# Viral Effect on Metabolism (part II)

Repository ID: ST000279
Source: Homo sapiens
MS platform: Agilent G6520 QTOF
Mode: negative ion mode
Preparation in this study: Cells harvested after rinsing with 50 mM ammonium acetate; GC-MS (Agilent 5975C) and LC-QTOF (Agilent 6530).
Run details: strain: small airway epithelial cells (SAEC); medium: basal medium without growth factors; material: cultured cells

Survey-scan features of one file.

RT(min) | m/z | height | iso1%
26.56 | 234.922 | 3.5e3 | -
26.58 | 286.911 | 4.5e3 | -
26.61 | 233.924 | 3.9e3 | -
26.63 | 294.890 | 2.1e3 | -
26.66 | 173.957 | 8.4e3 | -
26.66 | 186.974 | 2.7e3 | -
26.68 | 172.958 | 7.7e4 | -
26.68 | 154.947 | 5.5e4 | -
26.68 | 136.937 | 1.5e4 | -
26.68 | 174.956 | 7.5e3 | -
26.68 | 155.947 | 6.4e3 | -
26.68 | 247.049 | 3.2e3 | -
26.73 | 423.276 | 2.2e3 | -
26.78 | 416.269 | 4.5e3 | -
26.78 | 459.310 | 3.8e3 | -
26.78 | 315.254 | 3.6e3 | 29
26.80 | 434.297 | 8.3e3 | -
26.80 | 476.336 | 4.4e3 | -
26.80 | 609.351 | 3.6e3 | -
26.80 | 174.059 | 3.3e3 | -
26.81 | 407.280 | 1.9e4 | 32
26.81 | 607.383 | 4.0e3 | -
26.81 | 230.988 | 3.3e3 | -
26.81 | 318.262 | 2.9e3 | -
26.81 | 271.030 | 2.3e3 | -
26.83 | 275.220 | 1.6e4 | 15
26.83 | 285.047 | 5.9e3 | 23
26.83 | 449.290 | 5.1e3 | -
26.85 | 280.983 | 7.0e3 | -
26.85 | 473.282 | 2.8e3 | 43
26.85 | 344.991 | 2.5e3 | -
26.85 | 487.282 | 2.2e3 | -
26.85 | 475.300 | 2.1e3 | -
26.86 | 433.296 | 3.0e4 | -
26.86 | 581.368 | 9.0e3 | 39
26.86 | 235.182 | 7.2e3 | -
26.86 | 390.254 | 6.5e3 | -
26.86 | 463.295 | 2.9e3 | -
26.88 | 330.983 | 7.3e3 | -
26.88 | 435.286 | 4.8e3 | -
26.88 | 394.975 | 4.7e3 | -
26.88 | 583.342 | 2.3e3 | -
26.90 | 380.975 | 4.5e3 | -
26.90 | 450.315 | 2.9e3 | -
26.91 | 447.275 | 4.4e3 | -
26.91 | 591.336 | 3.9e3 | -
26.91 | 461.295 | 3.8e3 | -
26.91 | 444.972 | 3.2e3 | -
26.91 | 430.972 | 2.8e3 | -
26.91 | 365.230 | 2.4e3 | -
26.91 | 209.068 | 2.3e3 | -
26.91 | 475.304 | 2.2e3 | -
26.93 | 494.970 | 2.4e3 | -
26.95 | 594.962 | 2.7e3 | -
26.95 | 448.271 | 2.6e3 | -
26.95 | 544.965 | 2.5e3 | -
26.95 | 364.238 | 2.3e3 | -
26.95 | 391.251 | 2.2e3 | -
26.96 | 644.959 | 2.8e3 | -
26.96 | 599.377 | 2.8e3 | -
26.98 | 281.249 | 7.5e3 | 19
26.98 | 253.021 | 6.0e3 | 23
26.98 | 253.067 | 2.2e3 | -
27.00 | 249.975 | 2.7e3 | -
27.00 | 202.054 | 2.2e3 | -
27.00 | 432.265 | 2.1e3 | -
27.01 | 265.148 | 2.0e4 | 14
27.05 | 297.153 | 2.3e3 | -
27.08 | 248.973 | 8.0e4 | -
27.16 | 194.935 | 2.5e3 | -
27.21 | 253.067 | 2.4e3 | -
27.21 | 312.987 | 2.2e3 | -
27.38 | 230.987 | 2.4e3 | -
27.65 | 249.024 | 4.4e3 | -
27.91 | 249.026 | 4.2e3 | -
27.95 | 210.928 | 2.1e3 | -
28.63 | 230.989 | 2.9e3 | -
28.85 | 249.026 | 4.6e3 | -
30.50 | 165.020 | 2.2e3 | -
30.58 | 230.991 | 2.2e3 | -
30.73 | 249.025 | 5.3e3 | -
31.03 | 380.975 | 2.2e3 | -
31.60 | 230.990 | 2.7e3 | -
32.66 | 230.987 | 2.2e3 | -
32.75 | 230.991 | 2.5e3 | -
33.10 | 982.993 | 8.5e4 | 22
33.10 | 1040.038 | 2.5e4 | 25
33.10 | 1176.235 | 2.4e4 | 37
33.10 | 1033.987 | 2.1e4 | 25
33.10 | 955.973 | 1.6e4 | 19
33.10 | 996.012 | 1.6e4 | 27
33.10 | 253.217 | 7.2e3 | -
33.10 | 281.248 | 6.8e3 | 19
33.10 | 1174.219 | 3.6e3 | -
33.10 | 261.060 | 3.3e3 | -
33.10 | 269.247 | 2.6e3 | -
33.10 | 337.235 | 2.6e3 | 21
33.10 | 279.233 | 2.1e3 | -
33.93 | 249.025 | 5.6e3 | -
